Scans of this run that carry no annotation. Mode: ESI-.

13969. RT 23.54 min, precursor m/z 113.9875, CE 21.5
50-100% at m/z 68.9942, 69.9976.
20-50% at m/z 113.9874.
5-20% at m/z 97.9296.
0-5% at m/z 57.0332.

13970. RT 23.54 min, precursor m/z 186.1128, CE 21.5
50-100% at m/z 125.0959, 186.1127.
5-20% at m/z 71.0689.
0-5% at m/z 127.8882, 142.0942.

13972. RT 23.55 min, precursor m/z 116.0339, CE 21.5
50-100% at m/z 99.9243.
5-20% at m/z 73.0280, 98.0233, 116.0340.
0-5% at m/z 99.0071, 100.9247.

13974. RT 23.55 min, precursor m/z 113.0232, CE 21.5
50-100% at m/z 68.9942.

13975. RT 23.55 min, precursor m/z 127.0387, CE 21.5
50-100% at m/z 83.0487.
20-50% at m/z 124.0448, 125.1385, 127.0373.

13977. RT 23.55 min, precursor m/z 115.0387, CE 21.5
50-100% at m/z 68.9941, 99.9244.
20-50% at m/z 97.9296.
5-20% at m/z 59.0124, 63.9859, 88.0004, 115.0386.

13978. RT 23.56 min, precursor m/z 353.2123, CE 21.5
50-100% at m/z 353.2121.
5-20% at m/z 71.1803, 71.1841.
0-5% at m/z 111.4507, 153.6855, 154.4092, 172.5692.

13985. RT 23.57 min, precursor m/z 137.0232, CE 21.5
50-100% at m/z 93.0331, 137.0232.
5-20% at m/z 66.0562.

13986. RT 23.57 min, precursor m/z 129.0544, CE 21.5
50-100% at m/z 70.0531, 85.0280.
20-50% at m/z 129.0541.
5-20% at m/z 70.0490, 75.0148, 94.9533, 101.0231, 126.1308.

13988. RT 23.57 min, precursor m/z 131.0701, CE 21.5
50-100% at m/z 87.0437, 131.0700.
20-50% at m/z 85.0643, 113.9248.
5-20% at m/z 65.9657, 69.0328, 112.0066, 124.8536.

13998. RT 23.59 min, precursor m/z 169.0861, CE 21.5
50-100% at m/z 125.0958.
20-50% at m/z 169.0862.
5-20% at m/z 71.0487, 123.0803, 125.0594.
0-5% at m/z 97.0646.

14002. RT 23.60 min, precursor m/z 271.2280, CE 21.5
50-100% at m/z 271.2278.
0-5% at m/z 59.0122.

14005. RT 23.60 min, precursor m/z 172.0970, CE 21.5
50-100% at m/z 111.0802, 172.0965.
20-50% at m/z 70.8967.
5-20% at m/z 115.9418, 127.1114, 129.0910.

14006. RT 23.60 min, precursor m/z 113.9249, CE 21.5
50-100% at m/z 68.9942, 69.9976.
20-50% at m/z 113.9250.
5-20% at m/z 97.9295.
0-5% at m/z 88.8776.

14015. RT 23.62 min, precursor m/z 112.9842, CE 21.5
50-100% at m/z 68.9942.
5-20% at m/z 112.9842.

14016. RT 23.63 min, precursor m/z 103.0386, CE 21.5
50-100% at m/z 57.0331.
20-50% at m/z 59.0487, 103.0385.
5-20% at m/z 70.9490.

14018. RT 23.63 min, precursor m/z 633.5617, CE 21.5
50-100% at m/z 633.5615.
0-5% at m/z 109.0108, 219.2714, 494.4379, 615.2369.

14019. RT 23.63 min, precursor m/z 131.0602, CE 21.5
50-100% at m/z 131.0602.
20-50% at m/z 87.0436.
5-20% at m/z 85.0644, 113.0228, 113.9247.
0-5% at m/z 50.0772, 69.0329.

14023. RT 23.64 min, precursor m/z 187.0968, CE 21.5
50-100% at m/z 187.0968.
20-50% at m/z 125.0958.
0-5% at m/z 126.0995, 143.0703.

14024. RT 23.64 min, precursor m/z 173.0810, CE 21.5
50-100% at m/z 111.0801, 173.0809.
0-5% at m/z 59.0121, 129.0546, 129.0907.

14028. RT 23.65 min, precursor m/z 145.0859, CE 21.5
50-100% at m/z 101.0593, 115.9194.
20-50% at m/z 83.0487, 100.9321, 145.0859.
5-20% at m/z 99.0801, 116.9194, 116.9273.

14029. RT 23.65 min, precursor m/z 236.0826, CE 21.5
50-100% at m/z 176.0244, 178.0400.
20-50% at m/z 91.9300, 103.9187, 174.0092, 236.0836.
5-20% at m/z 50.0037, 86.9447, 145.9296, 190.9272.

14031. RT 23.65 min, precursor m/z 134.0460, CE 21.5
50-100% at m/z 116.9196, 134.0461.
5-20% at m/z 95.0499, 117.9168.

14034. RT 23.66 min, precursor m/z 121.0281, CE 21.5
50-100% at m/z 121.0282.
20-50% at m/z 70.3535.
5-20% at m/z 94.0283.
0-5% at m/z 65.3815, 76.2889, 90.6747.

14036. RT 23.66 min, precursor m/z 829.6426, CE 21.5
50-100% at m/z 279.2330, 280.2366, 829.6438.
20-50% at m/z 281.2392.
5-20% at m/z 282.2429, 367.3600, 368.3635, 369.3642, 370.3646.
0-5% at m/z 567.4178.

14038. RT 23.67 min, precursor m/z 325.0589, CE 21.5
50-100% at m/z 325.0586.
20-50% at m/z 162.0253.
5-20% at m/z 163.0327.
0-5% at m/z 56.0673, 58.9614, 276.0443, 307.2203.

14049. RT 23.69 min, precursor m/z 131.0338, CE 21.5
50-100% at m/z 87.0437.
20-50% at m/z 85.0643, 113.9247, 131.0341.
5-20% at m/z 62.8987, 69.0332, 95.0606.

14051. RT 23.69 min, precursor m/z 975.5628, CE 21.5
50-100% at m/z 667.3276, 883.5537.
20-50% at m/z 579.2028, 623.3403.
5-20% at m/z 288.9782, 535.2130, 564.4077, 621.3228, 639.3324, 975.5570.

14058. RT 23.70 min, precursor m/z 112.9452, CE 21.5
50-100% at m/z 68.9942.

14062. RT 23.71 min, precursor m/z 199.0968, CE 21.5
50-100% at m/z 155.1069, 156.8942, 199.0968.
20-50% at m/z 110.9417.
5-20% at m/z 53.0031, 96.9248, 127.1430, 137.0963.

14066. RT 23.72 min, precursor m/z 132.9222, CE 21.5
50-100% at m/z 115.9194.
5-20% at m/z 70.9199, 100.9322, 132.9221.
0-5% at m/z 116.9196.

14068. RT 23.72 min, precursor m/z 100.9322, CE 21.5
50-100% at m/z 100.9322.
0-5% at m/z 73.0278.

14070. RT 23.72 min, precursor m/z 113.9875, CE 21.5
50-100% at m/z 68.9942, 69.9976.
5-20% at m/z 97.9301, 113.9874.

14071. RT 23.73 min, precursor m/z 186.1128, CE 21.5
50-100% at m/z 125.0958, 186.1126.

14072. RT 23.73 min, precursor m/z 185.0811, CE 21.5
50-100% at m/z 141.0910, 185.0811.
20-50% at m/z 71.0692, 125.0957.
5-20% at m/z 86.9990, 123.0801, 156.8938.

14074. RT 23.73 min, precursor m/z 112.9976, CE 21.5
50-100% at m/z 68.9942.

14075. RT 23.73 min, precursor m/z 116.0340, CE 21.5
50-100% at m/z 99.9243.
5-20% at m/z 73.0279.
0-5% at m/z 98.0231, 100.9246.

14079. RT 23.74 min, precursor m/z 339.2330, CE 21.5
50-100% at m/z 339.2329.
0-5% at m/z 163.1113.

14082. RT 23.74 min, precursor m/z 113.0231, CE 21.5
50-100% at m/z 68.9942.

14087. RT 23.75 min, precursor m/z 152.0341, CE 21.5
50-100% at m/z 152.0341.
5-20% at m/z 91.9298, 108.0441, 116.0544.

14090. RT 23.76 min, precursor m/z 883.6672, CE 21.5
50-100% at m/z 91.0320, 239.9665, 409.4924, 444.5217, 597.7176, 662.5839, 744.2069.

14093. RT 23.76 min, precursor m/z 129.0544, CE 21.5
50-100% at m/z 85.0280.
20-50% at m/z 99.9245, 101.0229.
5-20% at m/z 60.0803, 129.0546.

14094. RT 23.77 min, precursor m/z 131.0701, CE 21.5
50-100% at m/z 70.0521, 87.0436, 113.9250, 131.0702.
20-50% at m/z 85.0644, 99.9243.
5-20% at m/z 69.0331, 69.9069, 94.9158, 113.0229.

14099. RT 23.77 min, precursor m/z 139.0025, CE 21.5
50-100% at m/z 96.9585, 111.0070, 139.0029.
20-50% at m/z 66.8973, 84.0587, 134.1044.

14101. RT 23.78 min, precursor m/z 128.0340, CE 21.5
50-100% at m/z 69.9774.
20-50% at m/z 128.0341.
5-20% at m/z 69.9816, 85.0278.

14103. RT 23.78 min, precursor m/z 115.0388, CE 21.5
50-100% at m/z 99.9243.
20-50% at m/z 68.9942.
5-20% at m/z 97.9297.
0-5% at m/z 55.9777.

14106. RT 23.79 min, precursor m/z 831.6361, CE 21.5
50-100% at m/z 189.9391, 229.9668, 280.2363, 491.5063, 595.5596, 625.4208, 689.5732, 764.9415, 773.4606, 831.6446.

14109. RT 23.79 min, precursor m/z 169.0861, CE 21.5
50-100% at m/z 125.0959.
20-50% at m/z 169.0860.
5-20% at m/z 70.8979, 71.0485, 97.0640, 125.0595.
0-5% at m/z 126.0991.

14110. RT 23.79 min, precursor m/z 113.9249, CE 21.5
50-100% at m/z 68.9943, 69.9976, 113.9249.
5-20% at m/z 97.9299.
0-5% at m/z 59.0487.

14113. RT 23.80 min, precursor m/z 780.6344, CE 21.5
50-100% at m/z 112.9842.
5-20% at m/z 68.9942.

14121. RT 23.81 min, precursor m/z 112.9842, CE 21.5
50-100% at m/z 68.9942.
5-20% at m/z 112.9842.

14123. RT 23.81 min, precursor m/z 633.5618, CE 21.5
50-100% at m/z 633.5616.
5-20% at m/z 70.3975.
0-5% at m/z 71.0681, 71.0724.

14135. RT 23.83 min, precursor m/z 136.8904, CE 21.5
50-100% at m/z 136.8905.
20-50% at m/z 93.0330.
0-5% at m/z 51.9589.

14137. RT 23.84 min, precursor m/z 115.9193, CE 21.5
50-100% at m/z 115.9193.
5-20% at m/z 99.9243.

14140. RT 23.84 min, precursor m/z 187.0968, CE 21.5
50-100% at m/z 187.0968.
20-50% at m/z 125.0959.
5-20% at m/z 142.8970, 143.8977, 158.8919, 159.8929.
0-5% at m/z 115.9195, 126.0994, 143.0702, 169.0858.

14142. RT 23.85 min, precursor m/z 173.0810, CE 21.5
50-100% at m/z 111.0801, 173.0810.
5-20% at m/z 99.9243, 116.9272, 129.8778.
0-5% at m/z 59.0122, 115.9193, 127.1115, 129.0545, 129.0903.

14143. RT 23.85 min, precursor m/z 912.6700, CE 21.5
50-100% at m/z 279.2328, 912.6693.
5-20% at m/z 381.3738.
0-5% at m/z 650.4419, 866.6287.

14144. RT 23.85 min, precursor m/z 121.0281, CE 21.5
50-100% at m/z 121.0282.
5-20% at m/z 94.0285.
0-5% at m/z 62.9488, 75.9143.

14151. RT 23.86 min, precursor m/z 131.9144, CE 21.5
50-100% at m/z 115.9193.
5-20% at m/z 99.9243, 100.9323.

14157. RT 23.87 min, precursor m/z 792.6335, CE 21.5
50-100% at m/z 112.9842.
5-20% at m/z 68.9942, 69.6378.

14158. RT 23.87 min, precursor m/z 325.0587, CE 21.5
50-100% at m/z 325.0586.
20-50% at m/z 162.0246.
5-20% at m/z 163.0325.

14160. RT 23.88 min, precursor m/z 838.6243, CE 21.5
50-100% at m/z 158.9744.
20-50% at m/z 115.9193.
5-20% at m/z 100.9321.

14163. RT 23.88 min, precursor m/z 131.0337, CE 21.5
50-100% at m/z 87.0436, 113.9249.
20-50% at m/z 70.9687, 85.0644, 99.9244, 131.0339.
5-20% at m/z 70.9729, 113.0234.

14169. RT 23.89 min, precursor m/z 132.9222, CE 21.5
50-100% at m/z 115.9193.
20-50% at m/z 132.9222.
5-20% at m/z 100.9322.
0-5% at m/z 116.9194.

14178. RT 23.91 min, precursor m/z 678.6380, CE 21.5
50-100% at m/z 678.6403.
5-20% at m/z 265.2173, 381.3736, 424.4164, 436.4158.
0-5% at m/z 380.3901, 422.4017, 642.6216, 646.6151, 660.6300.

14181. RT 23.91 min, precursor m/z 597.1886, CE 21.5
50-100% at m/z 158.9744.
20-50% at m/z 115.9193.
5-20% at m/z 71.0742, 100.9322, 112.9841.
0-5% at m/z 545.5918, 555.4194.

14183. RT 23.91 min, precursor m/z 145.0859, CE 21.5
50-100% at m/z 100.9322, 115.9193.
5-20% at m/z 99.9244, 101.0594, 101.9323, 116.9194.
0-5% at m/z 83.0485, 145.0854.

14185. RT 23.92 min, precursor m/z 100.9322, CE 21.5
50-100% at m/z 100.9321.
0-5% at m/z 83.9295.

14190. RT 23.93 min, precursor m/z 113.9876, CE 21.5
50-100% at m/z 68.9943, 69.9976.
20-50% at m/z 97.9298.
5-20% at m/z 113.9874.
0-5% at m/z 59.0487.

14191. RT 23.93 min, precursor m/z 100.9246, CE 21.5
50-100% at m/z 100.9321.
20-50% at m/z 99.9244, 100.9246.
0-5% at m/z 100.9662, 101.0226.

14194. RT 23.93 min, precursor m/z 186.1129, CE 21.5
50-100% at m/z 125.0959, 186.1127.
20-50% at m/z 158.8920.
5-20% at m/z 70.9151, 142.8972.
0-5% at m/z 70.9109, 139.8883, 141.9036.

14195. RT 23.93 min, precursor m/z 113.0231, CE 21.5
50-100% at m/z 68.9942.

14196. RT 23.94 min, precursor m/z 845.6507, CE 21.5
50-100% at m/z 179.0273.
20-50% at m/z 283.2642, 579.3484.
5-20% at m/z 93.9590, 195.0222, 209.1698, 241.2155, 342.3670, 506.6037, 803.8908.

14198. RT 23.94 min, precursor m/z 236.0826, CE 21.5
50-100% at m/z 176.0241, 178.0399.
20-50% at m/z 103.9189, 174.0090.
5-20% at m/z 91.9298, 126.9296, 135.9935, 203.9408, 204.9403, 236.0831.

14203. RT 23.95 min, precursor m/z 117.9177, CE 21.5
50-100% at m/z 99.9243.
20-50% at m/z 117.9178.
5-20% at m/z 100.9245.
0-5% at m/z 101.9227.

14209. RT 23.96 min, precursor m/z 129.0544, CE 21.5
50-100% at m/z 71.0033, 85.0281, 99.9244.
20-50% at m/z 101.0227, 129.0554.

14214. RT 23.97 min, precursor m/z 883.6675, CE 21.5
50-100% at m/z 139.8710, 163.0325, 195.9179.

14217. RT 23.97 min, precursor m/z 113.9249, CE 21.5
50-100% at m/z 113.9249.
20-50% at m/z 68.9943, 69.9976.
5-20% at m/z 97.9300.
0-5% at m/z 59.0487.

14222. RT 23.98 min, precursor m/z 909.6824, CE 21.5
50-100% at m/z 70.8714.
20-50% at m/z 70.8756, 92.3310, 103.6954, 702.9156, 753.7144, 818.8780.

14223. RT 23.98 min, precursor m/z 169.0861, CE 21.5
50-100% at m/z 125.0958.
20-50% at m/z 169.0858.
5-20% at m/z 71.0487, 97.0643, 125.0596.
0-5% at m/z 83.0488, 123.0803.

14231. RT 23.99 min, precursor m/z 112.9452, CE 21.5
50-100% at m/z 68.9942.

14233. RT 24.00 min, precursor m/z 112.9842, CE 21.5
50-100% at m/z 68.9942.
5-20% at m/z 112.9842.

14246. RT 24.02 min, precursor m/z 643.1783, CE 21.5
50-100% at m/z 158.9744.
20-50% at m/z 100.9320, 115.9193.

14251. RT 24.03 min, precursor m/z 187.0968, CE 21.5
50-100% at m/z 125.0958, 187.0968.
20-50% at m/z 159.8929.
5-20% at m/z 142.8970, 143.8979, 158.8920.
0-5% at m/z 143.0703.

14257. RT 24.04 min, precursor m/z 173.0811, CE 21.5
50-100% at m/z 111.0801, 173.0810.
5-20% at m/z 99.9243, 116.9271, 129.0907, 129.8781.
0-5% at m/z 59.0122, 115.9192, 127.1114, 129.0539.

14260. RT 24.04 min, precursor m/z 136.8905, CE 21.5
50-100% at m/z 136.8905.
5-20% at m/z 93.0331.
0-5% at m/z 51.9284, 134.0870.

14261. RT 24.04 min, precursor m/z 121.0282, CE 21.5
50-100% at m/z 121.0282.
5-20% at m/z 94.0285.
0-5% at m/z 100.0926, 109.9357.

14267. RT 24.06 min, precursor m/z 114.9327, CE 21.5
50-100% at m/z 99.9243, 114.9327.
5-20% at m/z 68.9942, 97.9297.

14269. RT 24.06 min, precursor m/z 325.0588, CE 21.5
50-100% at m/z 325.0588.
20-50% at m/z 162.0246.
5-20% at m/z 163.0325.
0-5% at m/z 175.8657.

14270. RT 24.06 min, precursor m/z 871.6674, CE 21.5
50-100% at m/z 158.9740, 159.9755, 871.6578.
20-50% at m/z 74.9348, 115.9194, 255.2308, 278.0915, 312.1786, 515.4031, 578.7501.

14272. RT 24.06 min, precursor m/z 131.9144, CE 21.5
50-100% at m/z 115.9193.
5-20% at m/z 99.9243.
0-5% at m/z 100.9322.

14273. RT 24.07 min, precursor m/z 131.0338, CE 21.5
50-100% at m/z 87.0436, 113.9249.
20-50% at m/z 85.0642, 99.9244, 131.0336.
5-20% at m/z 53.0311, 98.9375, 113.0232.
0-5% at m/z 85.0601.

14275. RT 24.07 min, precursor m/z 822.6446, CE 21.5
50-100% at m/z 112.9842.
5-20% at m/z 68.9942.

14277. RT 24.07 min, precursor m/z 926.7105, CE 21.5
50-100% at m/z 100.0390, 281.2487, 295.2642.
20-50% at m/z 323.2597.
5-20% at m/z 142.0499, 880.7094.
0-5% at m/z 119.0337, 616.4595.

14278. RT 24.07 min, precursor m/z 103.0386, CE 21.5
50-100% at m/z 57.0331.
20-50% at m/z 59.0487, 103.0387.
5-20% at m/z 100.9248.

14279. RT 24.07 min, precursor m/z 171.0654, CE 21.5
50-100% at m/z 127.0751, 171.0651.
20-50% at m/z 127.1118.
5-20% at m/z 59.0125, 100.0560, 109.0646.

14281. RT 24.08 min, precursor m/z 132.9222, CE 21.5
50-100% at m/z 115.9194.
5-20% at m/z 100.9322, 116.9195, 132.9221.

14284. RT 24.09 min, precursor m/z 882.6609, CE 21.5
50-100% at m/z 279.2329, 882.6567.
5-20% at m/z 70.0605, 163.0327, 395.3893.
0-5% at m/z 98.0765, 531.3835, 620.4302, 836.6946.

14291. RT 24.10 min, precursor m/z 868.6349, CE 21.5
50-100% at m/z 158.9744.
20-50% at m/z 115.9194, 279.2329.
5-20% at m/z 100.9322, 381.3743.

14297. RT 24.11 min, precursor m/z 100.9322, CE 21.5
50-100% at m/z 100.9321.
20-50% at m/z 99.9243, 100.9246.
0-5% at m/z 100.8953, 100.9022, 100.9659.

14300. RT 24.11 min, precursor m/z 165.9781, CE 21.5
50-100% at m/z 165.9781.
0-5% at m/z 122.0599, 134.0058.

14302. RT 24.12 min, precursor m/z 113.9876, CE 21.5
50-100% at m/z 68.9942, 69.9976.
20-50% at m/z 97.9299.
5-20% at m/z 113.9874.
0-5% at m/z 59.0487.

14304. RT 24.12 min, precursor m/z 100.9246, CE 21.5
50-100% at m/z 100.9321.
20-50% at m/z 99.9243, 100.9246.
0-5% at m/z 100.9018, 100.9658.

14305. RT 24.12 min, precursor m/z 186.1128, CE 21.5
50-100% at m/z 125.0958, 186.1127.
20-50% at m/z 158.8919.
5-20% at m/z 142.8970.
0-5% at m/z 70.9106, 70.9149, 143.0699.

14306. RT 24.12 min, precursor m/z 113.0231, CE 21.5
50-100% at m/z 68.9942.

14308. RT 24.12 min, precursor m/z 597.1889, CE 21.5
50-100% at m/z 158.9744.
20-50% at m/z 115.9193.
5-20% at m/z 100.9321, 112.9842.

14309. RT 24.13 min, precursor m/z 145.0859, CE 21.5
50-100% at m/z 100.9322, 115.9194.
5-20% at m/z 83.0487, 99.9244, 101.0594, 101.9324, 116.9193.
0-5% at m/z 145.0860.

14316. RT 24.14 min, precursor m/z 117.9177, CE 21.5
50-100% at m/z 99.9243.
20-50% at m/z 117.9178.
5-20% at m/z 100.9245.
0-5% at m/z 101.9227.

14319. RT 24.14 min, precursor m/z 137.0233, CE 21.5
50-100% at m/z 93.0330, 137.0236.

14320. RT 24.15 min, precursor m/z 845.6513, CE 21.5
50-100% at m/z 179.0277.
20-50% at m/z 103.8789, 185.9482, 267.1081, 559.4241, 768.9733.

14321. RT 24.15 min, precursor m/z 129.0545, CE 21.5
50-100% at m/z 85.0280.
20-50% at m/z 99.9246, 101.0230, 129.0542.
5-20% at m/z 83.0534.

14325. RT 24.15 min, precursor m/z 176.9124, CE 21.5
50-100% at m/z 69.9727, 115.9194.
20-50% at m/z 69.9769, 100.9322, 129.0180, 133.0646.
5-20% at m/z 85.0274, 99.0073, 133.0281, 160.8918.

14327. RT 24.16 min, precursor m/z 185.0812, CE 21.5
50-100% at m/z 141.0908, 156.8937, 185.0812.
20-50% at m/z 125.0961, 140.8988.
5-20% at m/z 97.0644, 123.0802, 138.8884, 139.8865, 141.9039.

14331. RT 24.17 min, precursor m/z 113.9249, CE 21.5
50-100% at m/z 68.9942, 69.9976, 113.9249.
5-20% at m/z 97.9298.

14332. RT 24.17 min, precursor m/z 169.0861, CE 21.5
50-100% at m/z 125.0959.
20-50% at m/z 169.0862.
5-20% at m/z 71.0486, 97.0643, 125.0596.
0-5% at m/z 83.0488.

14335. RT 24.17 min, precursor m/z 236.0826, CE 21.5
50-100% at m/z 176.0245, 178.0401.
20-50% at m/z 236.0832.
5-20% at m/z 91.9301, 103.9187, 135.9930, 145.9303, 174.0091, 194.0359, 204.9386.

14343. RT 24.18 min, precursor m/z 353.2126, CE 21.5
50-100% at m/z 353.2121.
0-5% at m/z 76.0462, 274.2331, 294.1734.

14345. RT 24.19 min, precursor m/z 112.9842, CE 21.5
50-100% at m/z 68.9942.
5-20% at m/z 112.9842.

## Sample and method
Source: Solanum lycopersicum
MS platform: Thermo Q Exactive Plus Orbitrap
Study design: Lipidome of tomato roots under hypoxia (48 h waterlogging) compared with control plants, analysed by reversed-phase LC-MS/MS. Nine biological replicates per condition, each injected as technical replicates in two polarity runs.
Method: C30 reversed phase, negative mode
Strain: Moneymaker
Material: roots
Extract: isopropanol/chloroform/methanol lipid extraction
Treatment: control (no waterlogging)
Dataset: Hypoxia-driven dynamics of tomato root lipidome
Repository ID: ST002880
